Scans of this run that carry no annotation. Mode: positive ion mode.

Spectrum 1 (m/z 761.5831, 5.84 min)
703.5744,100 | 761.5756,72 | 184.0732,31

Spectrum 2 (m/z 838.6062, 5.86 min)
780.5537,100 | 838.6057,17 | 184.0733,12

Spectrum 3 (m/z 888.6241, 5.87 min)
830.5654,100 | 888.6125,36 | 628.5372,27 | 184.0737,10 | 871.3769,8 | 627.5339,4

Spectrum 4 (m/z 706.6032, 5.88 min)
184.0740,100 | 185.0762,44 | 186.0777,34 | 688.5818,5 | 187.0819,5

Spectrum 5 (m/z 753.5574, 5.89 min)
753.5590,100 | 184.0743,40 | 726.5610,38 | 725.5614,37 | 703.5822,28 | 704.5814,28 | 666.4851,13 | 667.4879,7 | 620.4734,7 | 542.4896,6 | 543.4958,6 | 744.4752,6 | 619.4712,6 | 743.4599,4 | 185.0759,4 | 727.5685,3 | 619.4904,3 | 524.3093,2

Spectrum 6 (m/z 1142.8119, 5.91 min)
1142.8234,100 | 725.5568,77 | 703.5776,50 | 802.5419,49 | 780.5557,40 | 726.5635,16 | 803.5413,13 | 184.0758,11 | 666.4960,7 | 666.4692,6 | 667.4941,6 | 619.4734,6 | 781.5427,6 | 779.5416,5 | 806.5692,4 | 778.5385,4 | 704.5540,3

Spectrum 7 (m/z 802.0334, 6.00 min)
743.4625,100 | 619.4716,94 | 597.4843,8 | 502.3318,6 | 744.5571,5

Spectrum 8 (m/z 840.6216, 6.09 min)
782.5695,100 | 184.0732,14

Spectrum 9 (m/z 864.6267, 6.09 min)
806.5698,100 | 864.6204,19 | 184.0733,11

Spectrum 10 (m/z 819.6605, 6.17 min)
732.5547,100 | 184.0734,26 | 819.6539,7 | 761.5891,6 | 807.5729,6 | 806.5616,5

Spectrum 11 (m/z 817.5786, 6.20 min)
759.5712,100 | 806.5708,26 | 184.0732,25 | 758.5691,11 | 807.5732,8 | 769.4817,5 | 645.4844,4

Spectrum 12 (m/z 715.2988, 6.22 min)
574.4900,100 | 184.0732,33 | 155.0106,8

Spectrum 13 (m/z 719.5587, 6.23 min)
184.0739,100 | 185.0768,38 | 186.0781,16 | 701.5854,6

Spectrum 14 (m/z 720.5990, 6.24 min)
720.6005,100 | 184.0741,29 | 185.0770,12 | 186.0782,9 | 702.5951,2 | 187.0820,1

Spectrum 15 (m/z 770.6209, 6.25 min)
581.5425,100 | 580.5386,20 | 184.0734,19 | 579.5347,16 | 753.5535,9

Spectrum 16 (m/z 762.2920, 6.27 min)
184.0733,100 | 186.0781,46 | 185.0762,44 | 187.0804,9

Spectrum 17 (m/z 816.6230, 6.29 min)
758.5718,100 | 816.6198,22 | 184.0735,14

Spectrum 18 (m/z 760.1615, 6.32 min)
184.0731,100 | 185.0759,33 | 186.0774,9 | 124.9999,6 | 758.1481,4

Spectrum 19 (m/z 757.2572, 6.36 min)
184.0719,100 | 733.5667,12 | 478.3396,9 | 185.0726,8 | 754.5521,4

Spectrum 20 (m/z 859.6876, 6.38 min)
758.5687,100 | 184.0732,18 | 759.5711,10

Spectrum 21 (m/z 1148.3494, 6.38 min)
780.5508,100 | 758.5674,74 | 1148.3378,30 | 781.5548,20 | 759.5723,11 | 721.4749,8 | 184.0730,6 | 597.4882,4

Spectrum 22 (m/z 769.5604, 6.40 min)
758.5704,100 | 759.5721,29 | 184.0733,26 | 580.5391,20 | 721.4756,17 | 597.4880,12 | 628.5294,12 | 502.3304,5

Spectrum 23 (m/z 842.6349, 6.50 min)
784.5878,100 | 842.6334,27 | 184.0732,13

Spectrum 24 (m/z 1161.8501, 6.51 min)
758.5705,100 | 1161.8516,89 | 780.5533,73 | 784.5933,45 | 759.5798,44 | 781.5545,43 | 806.5667,39 | 807.5779,30 | 785.5944,28 | 184.0729,19 | 808.5817,12 | 782.5705,11 | 721.4823,8 | 747.5789,8 | 597.4955,6 | 746.5787,6 | 623.5040,4

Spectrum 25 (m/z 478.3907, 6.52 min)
88.1136,100 | 478.3972,70 | 337.2724,14 | 355.2250,6

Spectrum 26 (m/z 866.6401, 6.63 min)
808.5872,100 | 866.6378,21 | 184.0738,11

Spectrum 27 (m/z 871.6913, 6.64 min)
784.5855,100 | 184.0739,11 | 871.6907,5

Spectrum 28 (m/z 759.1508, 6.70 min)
184.0733,100 | 185.0757,12

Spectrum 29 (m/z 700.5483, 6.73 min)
337.2744,100 | 364.2623,48 | 559.5110,28 | 460.2885,6 | 266.2854,5 | 279.2697,4

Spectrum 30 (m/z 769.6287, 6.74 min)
184.0739,100 | 761.5908,68 | 760.5873,67 | 185.0765,16 | 762.5932,11

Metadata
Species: Mus musculus
Study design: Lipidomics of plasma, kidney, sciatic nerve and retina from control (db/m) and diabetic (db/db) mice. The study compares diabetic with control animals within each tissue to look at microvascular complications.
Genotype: db/m
Material: plasma
Enos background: +/+
Health: control
Project: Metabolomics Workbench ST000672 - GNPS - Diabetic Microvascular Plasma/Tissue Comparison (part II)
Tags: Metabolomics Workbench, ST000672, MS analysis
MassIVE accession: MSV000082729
